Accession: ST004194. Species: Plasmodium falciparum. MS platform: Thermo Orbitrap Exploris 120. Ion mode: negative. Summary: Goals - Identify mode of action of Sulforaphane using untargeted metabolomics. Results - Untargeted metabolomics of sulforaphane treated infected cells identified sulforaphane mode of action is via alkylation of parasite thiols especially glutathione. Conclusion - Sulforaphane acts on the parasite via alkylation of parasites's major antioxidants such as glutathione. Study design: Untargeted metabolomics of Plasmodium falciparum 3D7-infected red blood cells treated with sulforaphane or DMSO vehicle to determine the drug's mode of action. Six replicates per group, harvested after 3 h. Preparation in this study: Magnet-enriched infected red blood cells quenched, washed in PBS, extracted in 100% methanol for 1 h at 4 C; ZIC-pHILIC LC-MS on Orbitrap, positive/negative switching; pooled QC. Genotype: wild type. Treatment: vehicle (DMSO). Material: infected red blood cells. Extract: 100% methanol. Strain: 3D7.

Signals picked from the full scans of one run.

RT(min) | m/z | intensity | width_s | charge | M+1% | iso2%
8.31 | 199.145 | 9.7e4 | 92 | - | - | -
8.31 | 122.976 | 8.3e4 | 7 | - | - | -
8.31 | 420.164 | 7.0e4 | 15 | - | - | -
8.31 | 140.986 | 6.4e4 | 15 | - | - | -
8.32 | 203.074 | 9.3e4 | 20 | - | - | -
8.34 | 463.260 | 4.0e5 | 66 | - | - | -
8.34 | 953.385 | 3.0e5 | 29 | - | - | -
8.34 | 693.430 | 8.8e4 | 6 | - | - | -
8.35 | 237.106 | 4.6e5 | 5 | - | - | -
8.35 | 239.098 | 2.2e5 | 15 | - | - | -
8.35 | 134.865 | 9.1e4 | 8 | - | - | -
8.35 | 127.897 | 8.4e4 | 40 | - | - | -
8.35 | 185.155 | 7.5e4 | 12 | - | - | -
8.35 | 133.087 | 6.4e4 | 15 | - | - | -
8.37 | 125.900 | 1.7e5 | 56 | - | - | -
8.37 | 237.070 | 1.7e5 | 25 | - | - | -
8.37 | 173.082 | 1.1e5 | 83 | - | - | -
8.37 | 185.106 | 7.9e4 | 15 | - | - | -
8.37 | 267.233 | 7.7e4 | 26 | - | - | -
8.38 | 237.103 | 6.0e5 | 5 | - | - | -
8.38 | 715.284 | 2.1e5 | 29 | - | - | -
8.38 | 237.116 | 2.0e5 | 15 | - | - | -
8.38 | 241.092 | 1.1e5 | 21 | - | - | -
8.40 | 689.389 | 1.3e5 | 74 | - | - | -
8.40 | 285.271 | 1.1e5 | 19 | - | - | -
8.40 | 79.958 | 7.2e4 | 15 | - | - | -
8.41 | 146.046 | 7.1e5 | 5 | - | - | -
8.41 | 270.252 | 6.4e4 | 9 | - | - | -
8.43 | 80.965 | 5.5e5 | 173 | - | - | -
8.43 | 111.020 | 4.1e5 | 16 | - | - | -
8.43 | 237.111 | 3.3e5 | 5 | - | - | -
8.43 | 352.064 | 1.0e5 | 16 | - | - | -
8.44 | 498.232 | 1.7e5 | 13 | - | - | -
8.44 | 611.272 | 9.6e4 | 15 | - | - | -
8.47 | 93.020 | 7.7e4 | 5 | - | - | -
8.49 | 441.166 | 4.0e5 | 13 | - | - | -
8.49 | 498.176 | 2.1e5 | 10 | - | - | -
8.49 | 237.071 | 7.1e4 | 9 | - | - | -
8.50 | 735.273 | 2.5e5 | 11 | 1 | 31 | -
8.50 | 337.017 | 1.8e5 | 15 | - | - | -
8.50 | 191.020 | 1.1e5 | 16 | - | - | -
8.52 | 686.278 | 1.9e5 | 7 | - | - | -
8.52 | 513.147 | 1.8e5 | 9 | - | - | -
8.52 | 384.144 | 1.6e5 | 11 | - | - | -
8.52 | 924.377 | 1.6e5 | 12 | 1 | 40 | 25
8.52 | 689.467 | 1.1e5 | 9 | - | - | -
8.52 | 471.177 | 8.1e4 | 16 | - | - | -
8.52 | 568.266 | 7.8e4 | 12 | - | - | -
8.52 | 373.173 | 6.7e4 | 15 | - | - | -
8.52 | 524.177 | 6.7e4 | 13 | - | - | -
8.52 | 197.118 | 6.4e4 | 52 | - | - | -
8.53 | 267.073 | 2.7e5 | 15 | - | - | -
8.53 | 499.168 | 1.2e5 | 8 | - | - | -
8.53 | 442.169 | 6.8e4 | 15 | - | - | -
8.53 | 205.832 | 6.5e4 | 24 | - | - | -
8.53 | 330.167 | 6.3e4 | 13 | - | - | -
8.55 | 592.269 | 1.1e5 | 8 | - | - | -
8.55 | 423.093 | 1.1e5 | 18 | - | - | -
8.55 | 544.175 | 1.1e5 | 17 | - | - | -
8.55 | 305.081 | 8.5e4 | 13 | - | - | -
8.55 | 607.347 | 6.9e4 | 15 | - | - | -
8.55 | 554.250 | 6.8e4 | 12 | - | - | -
8.55 | 738.508 | 6.5e4 | 27 | - | - | -
8.55 | 277.071 | 6.2e4 | 8 | - | - | -
8.56 | 917.602 | 4.0e5 | 15 | - | - | -
8.56 | 505.172 | 1.0e5 | 8 | - | - | -
8.56 | 750.545 | 6.2e4 | 56 | - | - | -
8.58 | 259.073 | 5.4e5 | 11 | 1 | 10 | -
8.58 | 101.734 | 1.1e5 | 14 | - | - | -
8.58 | 275.047 | 9.4e4 | 10 | - | - | -
8.58 | 463.198 | 9.4e4 | 7 | - | - | -
8.58 | 708.260 | 8.5e4 | 7 | - | - | -
8.58 | 689.459 | 7.8e4 | 12 | - | - | -
8.59 | 411.057 | 1.6e5 | 11 | - | - | -
8.59 | 534.235 | 1.3e5 | 9 | - | - | -
8.59 | 190.583 | 1.1e5 | 14 | - | - | -
8.59 | 426.135 | 9.8e4 | 10 | - | - | -
8.59 | 354.170 | 6.6e4 | 8 | - | - | -
8.61 | 784.150 | 1.6e5 | 16 | - | - | -
8.61 | 116.035 | 1.4e5 | 19 | - | - | -
8.61 | 675.267 | 8.3e4 | 11 | - | - | -
8.61 | 835.534 | 6.6e4 | 73 | - | - | -
8.62 | 131.091 | 2.4e5 | 15 | - | - | -
8.62 | 203.067 | 1.1e5 | 15 | - | - | -
8.62 | 659.267 | 6.7e4 | 12 | - | - | -
8.64 | 316.151 | 1.8e5 | 14 | - | - | -
8.64 | 404.155 | 1.4e5 | 10 | - | - | -
8.64 | 296.136 | 1.0e5 | 16 | - | - | -
8.64 | 381.203 | 6.8e4 | 48 | - | - | -
8.65 | 593.261 | 1.3e5 | 9 | - | - | -
8.65 | 139.007 | 6.2e4 | 35 | - | - | -
8.67 | 399.250 | 2.2e5 | 28 | - | - | -
8.67 | 598.381 | 1.8e5 | 11 | 1 | 40 | -
8.67 | 143.916 | 1.7e5 | 40 | - | - | -
8.67 | 227.092 | 7.5e4 | 45 | - | - | -
8.67 | 760.514 | 7.3e4 | 48 | - | - | -
8.67 | 836.544 | 6.2e4 | 83 | - | - | -
8.69 | 715.470 | 1.6e5 | 26 | - | - | -
8.69 | 396.189 | 9.3e4 | 15 | - | - | -
8.69 | 677.443 | 8.9e4 | 23 | 1 | 39 | -
8.70 | 745.543 | 1.9e5 | 24 | 1 | 22 | -
8.70 | 983.720 | 8.2e4 | 28 | - | - | -
8.70 | 231.087 | 6.7e4 | 32 | - | - | -
8.70 | 847.655 | 6.6e4 | 30 | - | - | -
8.70 | 309.170 | 6.4e4 | 36 | - | - | -
8.72 | 140.072 | 7.4e4 | 64 | - | - | -
8.72 | 192.083 | 6.5e4 | 44 | - | - | -
8.73 | 126.020 | 2.3e5 | 16 | - | - | -
8.73 | 221.155 | 1.3e5 | 47 | - | - | -
8.73 | 119.035 | 1.1e5 | 21 | - | - | -
8.73 | 469.340 | 6.4e4 | 33 | - | - | -
8.75 | 144.030 | 4.1e5 | 17 | - | - | -
8.75 | 969.705 | 2.3e5 | 25 | - | - | -
8.75 | 377.142 | 2.2e5 | 82 | 1 | 14 | -
8.75 | 863.566 | 1.4e5 | 87 | - | - | -
8.75 | 438.171 | 1.2e5 | 16 | - | - | -
8.75 | 771.568 | 1.1e5 | 22 | - | - | -
8.75 | 225.099 | 1.1e5 | 16 | - | - | -
8.75 | 353.158 | 1.0e5 | 16 | - | - | -
8.75 | 159.077 | 8.7e4 | 14 | - | - | -
8.75 | 787.533 | 6.9e4 | 59 | - | - | -
8.75 | 773.486 | 6.7e4 | 27 | - | - | -
8.75 | 957.695 | 6.5e4 | 24 | - | - | -
8.76 | 596.366 | 1.7e5 | 16 | 1 | 28 | -
8.76 | 81.059 | 1.6e5 | 25 | - | - | -
8.76 | 172.070 | 1.0e5 | 15 | - | - | -
8.76 | 82.616 | 1.0e5 | 24 | - | - | -
8.76 | 357.141 | 8.8e4 | 145 | - | - | -
8.76 | 766.540 | 7.7e4 | 27 | - | - | -
8.76 | 580.284 | 6.5e4 | 28 | - | - | -
8.76 | 215.092 | 6.5e4 | 36 | - | - | -
8.76 | 81.170 | 6.3e4 | 21 | - | - | -
8.78 | 745.514 | 1.1e5 | 20 | - | - | -
8.78 | 592.347 | 1.1e5 | 26 | - | - | -
8.78 | 391.285 | 1.1e5 | 114 | - | - | -
8.78 | 663.426 | 1.0e5 | 24 | - | - | -
8.78 | 503.352 | 7.4e4 | 23 | - | - | -
8.78 | 817.512 | 7.3e4 | 25 | - | - | -
8.79 | 437.168 | 5.7e5 | 14 | - | - | -
8.79 | 233.078 | 3.9e5 | 15 | - | - | -
8.79 | 717.485 | 1.7e5 | 27 | 1 | 39 | -
8.79 | 164.035 | 1.5e5 | 38 | - | - | -
8.79 | 618.391 | 9.5e4 | 61 | 1 | 48 | -
8.79 | 716.475 | 8.0e4 | 23 | - | - | -
8.81 | 713.474 | 5.7e5 | 25 | - | - | -
8.81 | 623.403 | 4.9e5 | 16 | 1 | 36 | 9
8.81 | 589.328 | 1.4e5 | 27 | - | - | -
8.81 | 714.508 | 8.8e4 | 47 | 1 | 45 | -
8.81 | 531.255 | 8.2e4 | 25 | - | - | -
8.81 | 279.180 | 7.5e4 | 46 | - | - | -
8.81 | 548.321 | 6.9e4 | 40 | - | - | -
8.81 | 355.098 | 6.4e4 | 27 | - | - | -
8.81 | 812.543 | 6.2e4 | 30 | - | - | -
8.82 | 372.222 | 3.4e5 | 103 | - | - | -
8.82 | 955.689 | 3.2e5 | 28 | 1 | 66 | -
8.82 | 279.099 | 2.2e5 | 15 | 1 | 15 | -
8.82 | 795.433 | 2.2e5 | 24 | 1 | 42 | -
8.82 | 157.051 | 1.7e5 | 41 | - | - | -
8.82 | 176.002 | 1.1e5 | 15 | - | - | -
8.82 | 168.050 | 1.1e5 | 88 | - | - | -
8.82 | 864.570 | 8.0e4 | 72 | - | - | -
8.82 | 261.138 | 6.8e4 | 24 | - | - | -
8.84 | 591.343 | 4.0e5 | 26 | - | - | -
8.84 | 127.076 | 1.4e5 | 18 | - | - | -
8.84 | 363.120 | 1.1e5 | 16 | - | - | -
8.84 | 984.724 | 6.2e4 | 26 | - | - | -
8.85 | 547.317 | 3.5e5 | 31 | - | - | -
8.85 | 513.211 | 2.5e5 | 16 | 1 | 24 | -
8.85 | 714.478 | 2.3e5 | 23 | - | - | -
8.85 | 189.088 | 1.9e5 | 18 | - | - | -
8.85 | 970.708 | 1.3e5 | 22 | 1 | 34 | -
8.85 | 167.058 | 1.3e5 | 92 | - | - | -
8.85 | 445.699 | 1.2e5 | 13 | 2 | 51 | -
8.85 | 759.559 | 1.0e5 | 23 | - | - | -
8.85 | 548.312 | 7.8e4 | 24 | - | - | -
8.85 | 533.253 | 7.4e4 | 27 | - | - | -
8.85 | 746.517 | 7.3e4 | 17 | 1 | 53 | -
8.85 | 641.425 | 6.9e4 | 16 | - | - | -
8.87 | 148.044 | 5.8e5 | 14 | - | - | -
8.87 | 517.368 | 6.8e4 | 22 | - | - | -
8.88 | 637.430 | 2.1e5 | 13 | 1 | 41 | -
8.88 | 892.406 | 1.9e5 | 14 | 1 | 45 | -
8.90 | 423.152 | 1.1e5 | 16 | - | - | -
8.90 | 855.365 | 7.9e4 | 16 | - | - | -
8.90 | 863.597 | 7.9e4 | 16 | 1 | 51 | -
8.91 | 333.150 | 2.2e5 | 18 | - | - | -
8.93 | 232.083 | 2.1e5 | 16 | - | - | -
8.93 | 667.440 | 1.8e5 | 17 | 1 | 40 | -
8.93 | 219.099 | 1.3e5 | 19 | - | - | -
8.93 | 396.181 | 9.8e4 | 15 | - | - | -
8.93 | 227.104 | 9.3e4 | 28 | - | - | -
8.93 | 371.157 | 6.7e4 | 78 | - | - | -
8.95 | 194.906 | 2.2e5 | 6 | - | - | -
8.95 | 245.114 | 1.5e5 | 24 | - | - | -
8.96 | 534.197 | 1.3e5 | 13 | 1 | 27 | -
8.96 | 543.234 | 7.7e4 | 18 | - | - | -
8.98 | 293.114 | 9.1e4 | 17 | - | - | -
8.98 | 469.205 | 7.4e4 | 15 | - | - | -
8.99 | 354.128 | 8.6e4 | 14 | - | - | -
9.01 | 444.210 | 2.5e5 | 15 | 1 | 22 | -
